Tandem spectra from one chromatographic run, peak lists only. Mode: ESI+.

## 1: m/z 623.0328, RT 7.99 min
269.935 | 6%
287.950 | 4%
289.941 | 7%
291.939 | 4%
331.952 | 9%
351.968 | 10%
353.960 | 6%
393.972 | 20%
395.973 | 5%
413.980 | 13%
415.976 | 11%
455.991 | 22%
457.974 | 6%
475.991 | 18%
477.992 | 32%
478.996 | 4%
494.010 | 4%
540.006 | 100%
541.019 | 12%
558.021 | 33%
559.011 | 5%
623.035 | 98%

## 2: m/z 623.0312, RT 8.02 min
269.938 | 6%
287.952 | 8%
289.944 | 10%
290.925 | 5%
329.962 | 6%
331.959 | 18%
333.942 | 7%
351.966 | 12%
373.974 | 6%
391.972 | 5%
393.977 | 28%
413.987 | 17%
415.981 | 18%
455.991 | 24%
457.997 | 6%
476.004 | 27%
477.994 | 42%
540.013 | 100%
541.017 | 16%
558.026 | 37%
559.038 | 6%
623.039 | 84%

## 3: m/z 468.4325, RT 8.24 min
95.094 | 6%
102.088 | 23%
112.101 | 6%
123.114 | 8%
123.130 | 7%
128.100 | 8%
134.102 | 6%
137.127 | 7%
156.050 | 6%
179.061 | 8%
311.284 | 66%
312.282 | 20%
312.313 | 24%
328.329 | 29%
368.284 | 26%
368.356 | 100%
369.289 | 13%
369.332 | 27%
369.362 | 25%
369.425 | 7%
407.189 | 6%
412.410 | 8%

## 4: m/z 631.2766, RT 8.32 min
114.089 | 9%
147.085 | 9%
176.130 | 8%
183.093 | 17%
184.076 | 17%
188.071 | 8%
189.079 | 6%
199.099 | 6%
220.151 | 12%
223.075 | 7%
227.098 | 6%
229.101 | 100%
230.103 | 20%
241.092 | 12%
255.148 | 7%
258.108 | 25%
276.114 | 8%
293.141 | 6%
308.211 | 9%
325.150 | 7%
338.159 | 9%
485.213 | 6%

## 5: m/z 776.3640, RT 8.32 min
136.077 | 20%
159.075 | 19%
197.132 | 9%
203.106 | 100%
204.106 | 10%
218.141 | 7%
223.137 | 8%
225.100 | 10%
225.129 | 8%
225.149 | 13%
244.106 | 10%
244.132 | 10%
326.173 | 7%
340.134 | 9%
366.159 | 9%
367.166 | 8%
383.195 | 16%
411.192 | 38%
412.161 | 16%
473.248 | 16%
473.287 | 18%
475.280 | 9%

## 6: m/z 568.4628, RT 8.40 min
102.060 | 2%
102.087 | 13%
123.113 | 16%
124.116 | 3%
226.098 | 2%
229.148 | 3%
230.125 | 2%
282.275 | 3%
310.301 | 3%
311.288 | 29%
312.287 | 9%
313.289 | 4%
328.323 | 5%
368.350 | 100%
369.338 | 21%
370.328 | 3%
394.340 | 5%

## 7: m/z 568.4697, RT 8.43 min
102.095 | 23%
103.097 | 4%
123.119 | 27%
124.118 | 4%
124.128 | 5%
230.184 | 3%
282.283 | 8%
310.330 | 4%
311.244 | 10%
311.300 | 55%
312.312 | 11%
328.275 | 4%
328.316 | 4%
368.367 | 100%
369.254 | 5%
369.376 | 33%
370.354 | 6%
370.393 | 3%
394.329 | 5%
394.387 | 6%
394.433 | 4%
395.408 | 4%

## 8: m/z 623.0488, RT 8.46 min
289.994 | 18%
331.917 | 18%
393.915 | 26%
393.975 | 20%
394.078 | 17%
415.906 | 21%
455.953 | 25%
455.987 | 22%
475.893 | 20%
475.936 | 20%
475.976 | 29%
477.872 | 17%
477.966 | 34%
478.006 | 34%
478.035 | 41%
478.120 | 23%
539.932 | 100%
540.042 | 94%
540.122 | 68%
557.961 | 41%
558.073 | 28%
558.117 | 28%

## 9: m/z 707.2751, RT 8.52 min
364.969 | 5%
365.021 | 13%
365.140 | 100%
365.204 | 45%
366.046 | 5%
366.109 | 20%
366.147 | 18%
366.189 | 13%
366.255 | 7%
367.105 | 3%
367.144 | 4%

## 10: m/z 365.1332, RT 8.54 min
106.042 | 35%
134.084 | 33%
163.074 | 38%
190.133 | 34%
190.167 | 31%
204.114 | 30%
209.058 | 32%
223.165 | 32%
243.057 | 35%
243.086 | 100%
243.116 | 56%
244.099 | 31%
276.072 | 29%
363.236 | 33%

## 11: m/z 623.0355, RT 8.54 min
287.955 | 4%
289.947 | 4%
309.950 | 4%
331.958 | 10%
333.961 | 4%
351.957 | 8%
373.965 | 4%
393.985 | 15%
395.971 | 5%
413.979 | 12%
415.972 | 9%
455.990 | 17%
457.992 | 6%
476.003 | 20%
477.995 | 32%
478.985 | 4%
540.011 | 86%
541.007 | 9%
558.025 | 24%
559.014 | 4%
623.038 | 100%

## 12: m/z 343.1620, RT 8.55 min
100.062 | 5%
105.033 | 100%
106.029 | 5%
106.045 | 5%
119.074 | 4%
150.077 | 4%
154.068 | 4%
163.076 | 59%
163.116 | 14%
164.071 | 16%
165.074 | 3%
165.998 | 4%
195.084 | 4%
197.059 | 3%
199.090 | 13%
227.092 | 3%
228.065 | 4%
244.048 | 4%
341.180 | 4%
341.219 | 4%

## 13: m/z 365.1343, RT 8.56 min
105.035 | 30%
114.054 | 21%
133.091 | 17%
148.129 | 20%
152.117 | 17%
155.060 | 17%
157.132 | 18%
163.067 | 32%
172.113 | 19%
174.129 | 16%
190.165 | 35%
191.132 | 17%
193.036 | 29%
194.970 | 21%
237.099 | 22%
243.107 | 100%
244.107 | 25%
322.195 | 20%

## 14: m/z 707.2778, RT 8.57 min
158.118 | 2%
243.091 | 4%
264.166 | 2%
365.116 | 100%
366.118 | 27%
366.162 | 19%
366.194 | 15%
367.107 | 4%
367.179 | 4%

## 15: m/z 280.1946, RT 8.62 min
95.078 | 5%
109.095 | 8%
110.108 | 4%
119.079 | 4%
150.093 | 7%
150.130 | 4%
152.101 | 6%
152.124 | 6%
164.090 | 4%
182.109 | 4%
195.064 | 5%
195.101 | 14%
196.132 | 6%
207.127 | 3%
224.136 | 100%
224.194 | 10%
225.064 | 4%
225.102 | 5%
225.123 | 7%
225.151 | 6%
225.186 | 6%
251.071 | 4%

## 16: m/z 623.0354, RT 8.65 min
331.955 | 12%
351.964 | 8%
352.015 | 8%
373.966 | 8%
393.969 | 20%
413.975 | 15%
415.960 | 13%
455.942 | 9%
455.986 | 20%
476.002 | 18%
476.056 | 12%
477.989 | 32%
478.063 | 24%
540.011 | 100%
540.078 | 52%
540.969 | 10%
541.005 | 11%
541.094 | 9%
557.970 | 28%
558.017 | 29%
558.103 | 19%
623.032 | 82%

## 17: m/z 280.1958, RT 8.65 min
105.068 | 4%
109.098 | 3%
111.081 | 4%
136.073 | 4%
139.096 | 5%
149.031 | 5%
149.105 | 3%
150.088 | 5%
152.099 | 6%
153.112 | 3%
165.080 | 6%
167.119 | 3%
194.090 | 7%
195.094 | 6%
195.129 | 5%
210.116 | 4%
219.080 | 4%
224.129 | 100%
225.126 | 16%
225.198 | 4%
251.085 | 4%
251.132 | 3%

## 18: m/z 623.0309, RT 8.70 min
245.936 | 7%
287.950 | 10%
289.946 | 10%
290.932 | 7%
329.963 | 8%
331.956 | 24%
333.947 | 6%
351.964 | 14%
373.965 | 7%
393.970 | 30%
394.052 | 7%
413.982 | 20%
415.971 | 13%
455.987 | 24%
475.998 | 32%
477.995 | 48%
478.999 | 7%
540.009 | 100%
541.000 | 12%
558.019 | 36%
558.124 | 7%
623.034 | 85%

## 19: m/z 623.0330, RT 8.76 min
125.990 | 4%
287.947 | 5%
289.947 | 8%
291.943 | 4%
311.948 | 4%
329.957 | 4%
331.953 | 16%
351.966 | 7%
353.951 | 6%
393.975 | 20%
411.980 | 4%
413.979 | 13%
415.981 | 11%
455.999 | 16%
457.984 | 6%
475.996 | 18%
477.997 | 35%
478.988 | 6%
540.013 | 100%
541.016 | 11%
558.019 | 37%
559.011 | 4%

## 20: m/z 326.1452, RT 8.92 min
95.085 | 6%
112.076 | 5%
147.061 | 5%
167.065 | 21%
168.052 | 4%
185.068 | 100%
186.051 | 17%
186.069 | 15%
194.048 | 5%
195.027 | 4%
195.070 | 4%
202.949 | 4%
213.026 | 10%
213.065 | 32%
214.032 | 5%
214.069 | 8%
214.097 | 4%
224.089 | 6%
253.023 | 5%
262.133 | 9%
280.137 | 42%
281.137 | 13%

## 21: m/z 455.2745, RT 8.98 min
128.069 | 2%
137.061 | 2%
164.108 | 2%
164.930 | 2%
181.003 | 2%
195.150 | 2%
213.065 | 5%
215.135 | 2%
241.251 | 2%
244.180 | 2%
247.188 | 2%
282.071 | 4%
295.148 | 2%
298.034 | 2%
313.262 | 2%
380.123 | 2%
455.271 | 100%

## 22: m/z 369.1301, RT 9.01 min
153.080 | 3%
165.070 | 38%
166.079 | 65%
167.081 | 10%
179.084 | 12%
180.092 | 6%
181.103 | 19%
182.108 | 4%
189.033 | 10%
196.095 | 4%
197.093 | 3%
199.106 | 6%
241.091 | 3%
241.117 | 4%
243.066 | 15%
255.121 | 4%
256.126 | 13%
257.148 | 3%
261.066 | 57%
262.063 | 7%
279.075 | 28%
369.125 | 100%

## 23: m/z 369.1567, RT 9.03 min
107.050 | 9%
141.068 | 5%
165.070 | 54%
166.079 | 100%
167.082 | 10%
179.089 | 16%
180.095 | 7%
181.104 | 24%
182.103 | 6%
189.030 | 6%
196.083 | 7%
197.098 | 7%
199.108 | 11%
200.127 | 5%
241.103 | 10%
243.058 | 26%
256.120 | 23%
261.068 | 86%
262.067 | 13%
279.076 | 39%
280.077 | 5%
351.111 | 5%

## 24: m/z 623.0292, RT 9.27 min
126.000 | 9%
289.973 | 9%
331.943 | 10%
331.985 | 14%
351.931 | 9%
351.987 | 13%
393.953 | 17%
394.006 | 27%
414.002 | 19%
415.972 | 15%
416.006 | 19%
456.020 | 28%
475.932 | 9%
476.017 | 31%
477.963 | 28%
478.027 | 50%
539.988 | 83%
540.050 | 100%
540.961 | 9%
541.059 | 12%
557.981 | 29%
558.061 | 40%

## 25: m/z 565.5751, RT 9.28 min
118.118 | 6%
185.122 | 6%
212.074 | 6%
255.083 | 6%
281.287 | 15%
281.318 | 17%
282.287 | 84%
283.297 | 24%
299.269 | 7%
299.311 | 18%
309.336 | 19%
310.262 | 24%
310.322 | 100%
311.266 | 7%
311.319 | 25%
321.109 | 8%
327.352 | 22%
435.191 | 6%
455.350 | 6%
562.435 | 19%
563.367 | 8%
563.432 | 6%

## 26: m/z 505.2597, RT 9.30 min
107.097 | 3%
123.121 | 11%
124.116 | 23%
125.112 | 4%
136.023 | 11%
136.056 | 100%
137.056 | 7%
138.053 | 23%
150.062 | 3%
162.089 | 4%
163.090 | 4%
174.100 | 4%
211.024 | 3%
218.130 | 6%
218.157 | 4%
336.164 | 3%
336.230 | 5%
356.114 | 3%
460.245 | 3%
461.306 | 3%
503.346 | 3%
503.407 | 3%

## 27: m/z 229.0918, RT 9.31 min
107.062 | 6%
111.046 | 4%
115.063 | 5%
131.036 | 4%
142.063 | 6%
144.151 | 4%
146.066 | 5%
147.082 | 4%
148.091 | 18%
149.082 | 7%
170.068 | 4%
172.111 | 4%
181.101 | 4%
182.095 | 4%
183.060 | 6%
183.093 | 100%
183.136 | 5%
184.095 | 8%
190.120 | 6%
196.066 | 4%
213.096 | 5%

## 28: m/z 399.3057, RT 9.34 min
119.084 | 3%
120.088 | 3%
123.123 | 4%
125.029 | 4%
137.133 | 3%
179.118 | 4%
183.119 | 3%
193.083 | 7%
213.039 | 6%
227.090 | 4%
236.174 | 4%
251.136 | 3%
254.187 | 3%
263.161 | 4%
289.122 | 3%
291.167 | 4%
291.186 | 5%
338.171 | 4%
397.203 | 4%
397.252 | 11%
399.305 | 100%

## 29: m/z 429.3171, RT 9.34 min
119.094 | 5%
121.097 | 5%
125.123 | 5%
127.067 | 5%
135.141 | 5%
135.998 | 5%
141.052 | 6%
155.079 | 5%
163.080 | 5%
171.010 | 9%
171.048 | 8%
172.111 | 5%
182.101 | 7%
182.155 | 6%
221.136 | 6%
266.255 | 5%
270.127 | 5%
295.221 | 5%
387.253 | 5%
427.264 | 5%
427.286 | 6%
429.318 | 100%

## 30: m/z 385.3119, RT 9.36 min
103.126 | 82%
116.084 | 100%
152.002 | 79%
153.106 | 83%
164.992 | 79%
191.071 | 71%
225.158 | 73%
233.121 | 83%
246.069 | 93%
289.148 | 86%
294.185 | 75%
322.134 | 87%
328.162 | 78%

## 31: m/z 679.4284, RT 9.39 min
177.107 | 49%
219.163 | 68%
220.173 | 57%
229.154 | 44%
247.104 | 49%
267.124 | 50%
283.263 | 46%
293.097 | 43%
301.178 | 50%
323.166 | 43%
323.201 | 64%
324.186 | 100%
325.178 | 57%
336.134 | 54%
401.247 | 64%
417.191 | 51%
581.248 | 78%
598.401 | 70%
617.388 | 46%
676.399 | 69%
677.427 | 80%
677.475 | 58%

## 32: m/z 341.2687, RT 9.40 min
121.097 | 7%
134.061 | 5%
145.064 | 10%
167.104 | 4%
178.058 | 6%
179.067 | 4%
216.184 | 5%
238.030 | 4%
294.176 | 4%
298.138 | 5%
310.114 | 4%
341.265 | 100%

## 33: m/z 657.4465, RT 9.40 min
107.047 | 5%
149.061 | 11%
161.083 | 3%
163.111 | 26%
164.111 | 3%
219.170 | 18%
220.175 | 3%
267.122 | 90%
268.125 | 11%
285.132 | 4%
323.182 | 100%
324.189 | 21%
379.241 | 2%
415.171 | 21%
416.177 | 9%
433.181 | 8%
434.193 | 3%
471.232 | 12%
472.226 | 5%
527.297 | 16%
528.299 | 5%
655.278 | 3%

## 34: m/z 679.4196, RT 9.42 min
154.085 | 3%
187.107 | 2%
219.180 | 2%
220.157 | 3%
233.148 | 3%
245.092 | 3%
262.169 | 4%
283.111 | 2%
306.168 | 6%
324.168 | 3%
329.094 | 3%
380.051 | 2%
407.268 | 3%
409.238 | 4%
444.233 | 3%
448.224 | 3%
581.262 | 2%
616.373 | 3%
676.375 | 4%
676.414 | 6%
677.411 | 22%
679.413 | 100%

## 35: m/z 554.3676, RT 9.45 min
175.131 | 10%
215.104 | 7%
233.185 | 12%
245.101 | 8%
313.184 | 8%
322.154 | 8%
331.215 | 8%
331.261 | 8%
332.211 | 9%
366.180 | 8%
371.228 | 9%
389.209 | 8%
389.254 | 19%
389.293 | 9%
447.326 | 10%
448.301 | 12%
505.329 | 8%
551.658 | 8%
552.194 | 9%
552.305 | 10%
552.676 | 9%
554.369 | 100%

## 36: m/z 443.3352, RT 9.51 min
108.031 | 26%
133.059 | 25%
148.075 | 33%
149.107 | 26%
186.068 | 23%
198.075 | 25%
201.128 | 24%
209.133 | 25%
239.141 | 23%
248.122 | 35%
253.115 | 25%
263.129 | 23%
264.125 | 23%
266.136 | 96%
296.153 | 38%
310.127 | 100%
311.121 | 59%
335.158 | 24%
382.245 | 25%
399.272 | 23%
417.213 | 32%
441.328 | 34%

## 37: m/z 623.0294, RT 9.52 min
125.994 | 4%
289.941 | 4%
290.923 | 4%
331.951 | 13%
351.952 | 5%
353.961 | 4%
391.970 | 4%
393.971 | 18%
395.968 | 5%
413.981 | 16%
415.977 | 13%
455.990 | 19%
457.987 | 5%
475.994 | 22%
477.004 | 4%
477.993 | 40%
478.987 | 5%
540.009 | 100%
541.014 | 12%
558.017 | 35%
559.032 | 5%
623.036 | 99%

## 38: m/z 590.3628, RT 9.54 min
189.127 | 13%
199.096 | 10%
216.090 | 12%
216.134 | 14%
218.156 | 12%
234.150 | 36%
262.141 | 15%
263.139 | 9%
280.159 | 28%
310.312 | 17%
418.215 | 26%
427.257 | 9%
470.318 | 28%
474.286 | 9%
478.245 | 12%
530.349 | 42%
531.342 | 16%
532.354 | 9%
587.546 | 56%
588.372 | 9%
588.558 | 38%
590.370 | 100%

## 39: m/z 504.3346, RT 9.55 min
162.094 | 7%
165.131 | 11%
184.102 | 7%
190.133 | 17%
208.128 | 15%
218.113 | 8%
230.116 | 7%
236.123 | 32%
249.106 | 15%
254.142 | 41%
305.114 | 9%
332.189 | 19%
333.208 | 8%
388.243 | 7%
390.203 | 12%
392.201 | 19%
442.284 | 7%
444.322 | 33%
445.309 | 17%
461.271 | 12%
502.310 | 11%
504.328 | 100%

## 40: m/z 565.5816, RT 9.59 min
229.135 | 5%
229.161 | 9%
281.266 | 7%
281.307 | 12%
281.342 | 9%
282.223 | 7%
282.279 | 100%
283.273 | 10%
283.292 | 13%
299.286 | 12%
299.316 | 15%
299.344 | 10%
309.326 | 15%
310.316 | 87%
310.386 | 19%
311.253 | 7%
311.300 | 15%
311.328 | 25%
317.195 | 9%
327.341 | 36%
435.273 | 5%
563.369 | 6%

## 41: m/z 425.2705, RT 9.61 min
116.062 | 16%
126.077 | 16%
170.162 | 22%
172.145 | 16%
185.071 | 18%
189.054 | 22%
189.116 | 16%
208.159 | 20%
223.164 | 17%
229.001 | 18%
247.029 | 45%
267.120 | 16%
281.176 | 22%
312.164 | 16%
312.268 | 16%
315.089 | 18%
315.130 | 16%
324.331 | 100%
364.185 | 19%
381.244 | 23%
422.290 | 15%
423.228 | 17%

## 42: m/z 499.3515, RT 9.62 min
105.082 | 16%
165.064 | 23%
165.094 | 100%
180.102 | 16%
181.132 | 24%
190.131 | 22%
193.097 | 29%
208.137 | 23%
218.126 | 23%
223.106 | 22%
226.153 | 16%
234.119 | 21%
236.132 | 62%
243.048 | 19%
252.135 | 17%
253.192 | 23%
254.154 | 78%
335.203 | 34%
335.239 | 42%
336.240 | 21%
355.276 | 18%
497.317 | 22%

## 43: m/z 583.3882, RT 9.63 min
117.095 | 15%
175.129 | 12%
223.121 | 9%
233.167 | 16%
255.171 | 9%
262.140 | 8%
267.094 | 7%
281.101 | 8%
331.202 | 12%
335.193 | 10%
354.212 | 7%
363.275 | 8%
367.217 | 11%
389.243 | 8%
421.178 | 10%
421.260 | 24%
421.348 | 11%
447.283 | 14%
558.022 | 24%
558.124 | 9%
581.317 | 11%
583.395 | 100%

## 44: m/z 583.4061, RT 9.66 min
117.095 | 86%
175.130 | 29%
186.125 | 30%
229.092 | 32%
233.172 | 50%
325.206 | 53%
331.203 | 54%
335.198 | 87%
389.254 | 62%
393.975 | 34%
409.271 | 38%
421.259 | 100%
427.257 | 32%
447.289 | 28%
505.330 | 57%
521.402 | 31%
522.393 | 33%
558.009 | 61%
558.038 | 87%
563.366 | 38%
581.407 | 45%
581.466 | 30%

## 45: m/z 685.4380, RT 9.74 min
177.125 | 1%
223.052 | 1%
229.156 | 1%
230.113 | 1%
272.159 | 1%
283.135 | 1%
350.305 | 1%
360.138 | 1%
409.255 | 1%
496.264 | 1%
496.309 | 1%
497.253 | 1%
497.289 | 1%
508.328 | 1%
552.337 | 1%
553.313 | 1%
607.495 | 1%
609.417 | 1%
625.410 | 1%
629.405 | 1%
665.454 | 1%
685.432 | 100%

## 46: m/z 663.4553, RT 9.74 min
136.054 | 4%
251.039 | 3%
383.082 | 3%
383.134 | 10%
384.139 | 5%
439.201 | 41%
439.310 | 2%
440.201 | 14%
441.225 | 3%
495.260 | 100%
495.376 | 5%
496.268 | 33%
497.254 | 3%
497.286 | 7%
551.323 | 62%
552.348 | 23%
553.319 | 4%
607.395 | 27%
608.408 | 13%
609.354 | 2%
609.400 | 5%

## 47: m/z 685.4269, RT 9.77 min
410.216 | 41%
440.186 | 42%
440.279 | 48%
441.200 | 45%
441.305 | 43%
495.179 | 42%
495.234 | 56%
495.348 | 48%
496.220 | 84%
496.264 | 91%
496.294 | 100%
497.263 | 81%
497.323 | 53%
552.197 | 46%
552.261 | 53%
553.308 | 79%
553.409 | 51%
608.360 | 50%
609.338 | 42%
609.380 | 58%
609.438 | 82%
609.473 | 58%

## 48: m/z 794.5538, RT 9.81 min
129.096 | 4%
130.089 | 5%
132.102 | 28%
133.111 | 4%
136.083 | 4%
439.193 | 11%
495.271 | 84%
496.221 | 8%
496.274 | 23%
496.332 | 5%
497.281 | 9%
551.329 | 100%
552.339 | 40%
553.289 | 4%
553.339 | 10%
607.396 | 97%
608.395 | 36%
609.390 | 9%
609.425 | 5%
663.454 | 71%
664.441 | 33%
665.462 | 10%

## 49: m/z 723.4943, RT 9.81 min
439.202 | 9%
495.270 | 42%
496.278 | 13%
497.275 | 3%
551.333 | 45%
552.332 | 14%
553.341 | 3%
607.395 | 31%
608.397 | 13%
609.417 | 3%
663.462 | 19%
664.464 | 6%
665.471 | 2%
685.444 | 100%
686.445 | 24%

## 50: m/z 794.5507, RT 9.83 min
132.105 | 25%
439.213 | 8%
495.192 | 4%
495.275 | 82%
496.277 | 23%
497.277 | 5%
551.334 | 100%
552.236 | 4%
552.336 | 38%
553.344 | 8%
607.303 | 9%
607.403 | 98%
608.313 | 3%
608.398 | 30%
609.396 | 7%
609.414 | 8%
663.349 | 5%
663.477 | 61%
664.358 | 3%
664.479 | 30%
665.413 | 3%
665.460 | 9%

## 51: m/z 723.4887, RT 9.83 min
439.219 | 10%
440.191 | 3%
440.223 | 4%
495.271 | 44%
496.274 | 17%
497.289 | 3%
551.319 | 38%
552.308 | 16%
552.362 | 16%
553.313 | 5%
553.384 | 3%
607.391 | 32%
608.382 | 14%
608.438 | 13%
609.386 | 4%
663.411 | 21%
663.492 | 14%
664.420 | 7%
664.501 | 7%
685.407 | 100%
686.434 | 24%
686.486 | 21%

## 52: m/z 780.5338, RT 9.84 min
116.083 | 16%
118.084 | 25%
495.245 | 74%
495.366 | 31%
496.243 | 35%
496.310 | 16%
551.196 | 14%
551.303 | 100%
551.410 | 28%
551.443 | 33%
552.311 | 41%
552.382 | 16%
607.371 | 98%
607.498 | 50%
608.306 | 19%
608.375 | 44%
608.488 | 22%
663.430 | 65%
663.507 | 30%
663.588 | 31%
664.417 | 37%
664.510 | 14%

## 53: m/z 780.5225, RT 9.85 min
114.093 | 5%
116.070 | 5%
118.086 | 26%
122.099 | 4%
439.196 | 16%
495.261 | 99%
495.397 | 4%
496.262 | 27%
497.273 | 4%
551.324 | 100%
552.314 | 29%
553.325 | 12%
607.290 | 6%
607.383 | 71%
608.387 | 37%
609.392 | 11%
663.343 | 7%
663.442 | 41%
663.557 | 8%
663.619 | 5%
664.449 | 23%
665.447 | 8%

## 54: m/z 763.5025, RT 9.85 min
98.074 | 6%
99.119 | 6%
101.068 | 100%
102.052 | 8%
102.079 | 20%
102.092 | 21%
102.117 | 15%
103.091 | 9%
103.119 | 10%
155.083 | 8%
171.058 | 6%
244.127 | 9%
375.171 | 5%
377.220 | 6%
495.250 | 29%
496.265 | 14%
551.331 | 25%
552.332 | 10%
607.388 | 26%
608.387 | 19%
663.445 | 19%
664.447 | 6%

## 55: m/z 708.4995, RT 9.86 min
147.118 | 5%
193.103 | 4%
244.127 | 10%
274.152 | 4%
299.071 | 4%
339.183 | 4%
363.165 | 4%
366.199 | 4%
439.206 | 17%
495.262 | 100%
496.263 | 32%
497.261 | 8%
551.326 | 85%
552.336 | 31%
553.339 | 5%
607.390 | 70%
608.398 | 26%
609.382 | 11%
609.405 | 12%
663.453 | 40%
664.450 | 27%
665.443 | 5%

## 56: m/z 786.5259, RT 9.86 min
105.070 | 2%
122.096 | 7%
124.088 | 100%
125.081 | 33%
126.057 | 2%
126.075 | 3%
127.084 | 2%
439.222 | 2%
495.211 | 3%
495.270 | 10%
496.270 | 4%
551.322 | 10%
552.313 | 4%
552.360 | 2%
552.391 | 3%
552.422 | 2%
553.324 | 2%
607.389 | 9%
608.398 | 3%
609.405 | 3%
663.450 | 5%
664.471 | 5%

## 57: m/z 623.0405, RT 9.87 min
269.934 | 5%
287.938 | 5%
289.932 | 4%
290.927 | 5%
331.950 | 12%
351.958 | 12%
353.942 | 5%
373.962 | 5%
393.966 | 23%
395.961 | 5%
413.976 | 16%
415.966 | 11%
416.958 | 5%
455.927 | 6%
455.986 | 20%
457.980 | 6%
475.988 | 24%
477.986 | 40%
478.978 | 6%
540.003 | 100%
541.002 | 14%
558.011 | 31%

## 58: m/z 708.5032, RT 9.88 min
142.118 | 3%
147.120 | 3%
244.124 | 18%
263.068 | 3%
300.079 | 3%
421.203 | 3%
439.204 | 13%
483.274 | 3%
495.264 | 55%
496.265 | 20%
497.281 | 9%
507.303 | 3%
551.323 | 100%
552.335 | 25%
553.341 | 7%
607.389 | 66%
608.394 | 26%
609.391 | 7%
663.455 | 34%
664.454 | 16%
665.464 | 9%
706.353 | 4%

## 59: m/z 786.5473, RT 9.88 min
105.076 | 5%
124.037 | 4%
124.085 | 100%
125.079 | 40%
126.079 | 5%
495.212 | 9%
495.301 | 15%
496.271 | 9%
551.302 | 14%
551.405 | 8%
552.253 | 4%
552.356 | 7%
552.411 | 4%
607.381 | 12%
607.428 | 15%
608.390 | 5%
608.501 | 4%
663.366 | 6%
663.410 | 7%
663.509 | 5%
663.537 | 7%
664.522 | 4%

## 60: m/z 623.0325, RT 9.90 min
126.000 | 6%
289.965 | 6%
289.972 | 7%
290.914 | 6%
331.947 | 12%
351.938 | 7%
351.972 | 8%
353.942 | 6%
393.963 | 19%
413.964 | 12%
414.005 | 8%
415.952 | 10%
415.991 | 11%
455.974 | 15%
475.969 | 20%
476.013 | 17%
477.969 | 34%
478.978 | 7%
539.983 | 100%
540.995 | 11%
557.990 | 33%
558.053 | 23%

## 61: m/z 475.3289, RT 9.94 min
174.051 | 11%
250.056 | 60%
250.079 | 61%
251.066 | 15%
306.065 | 44%
306.130 | 100%
306.197 | 23%
306.267 | 12%
307.121 | 20%
307.148 | 22%
362.074 | 25%
362.108 | 19%
362.173 | 80%
362.223 | 85%
362.331 | 28%
363.104 | 11%
363.195 | 33%
363.267 | 20%
363.337 | 15%
418.142 | 12%
418.234 | 18%
418.252 | 21%

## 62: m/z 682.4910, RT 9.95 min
383.136 | 3%
383.167 | 3%
439.215 | 16%
440.234 | 5%
495.274 | 88%
496.287 | 29%
497.286 | 5%
551.339 | 100%
552.341 | 32%
553.349 | 9%
553.414 | 3%
607.403 | 66%
608.406 | 26%
608.500 | 7%
609.401 | 7%
609.466 | 3%
663.466 | 38%
663.581 | 13%
664.375 | 5%
664.462 | 20%
664.581 | 4%
665.469 | 5%

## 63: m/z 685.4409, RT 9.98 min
496.251 | 1%
497.275 | 1%
552.333 | 1%
553.338 | 1%
609.400 | 1%
665.461 | 1%
685.436 | 100%

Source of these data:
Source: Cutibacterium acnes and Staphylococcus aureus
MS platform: maXis
Medium: BHI with XAD16
Setting: anaerobic
Method: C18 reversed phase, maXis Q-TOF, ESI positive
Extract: methanol-water (4:1)
Strain: KPA171202 and JE2
Material: culture XAD16 extract
Treatment: coculture
Project: C.acnes and S.aureus BHI coculture Pre XAD
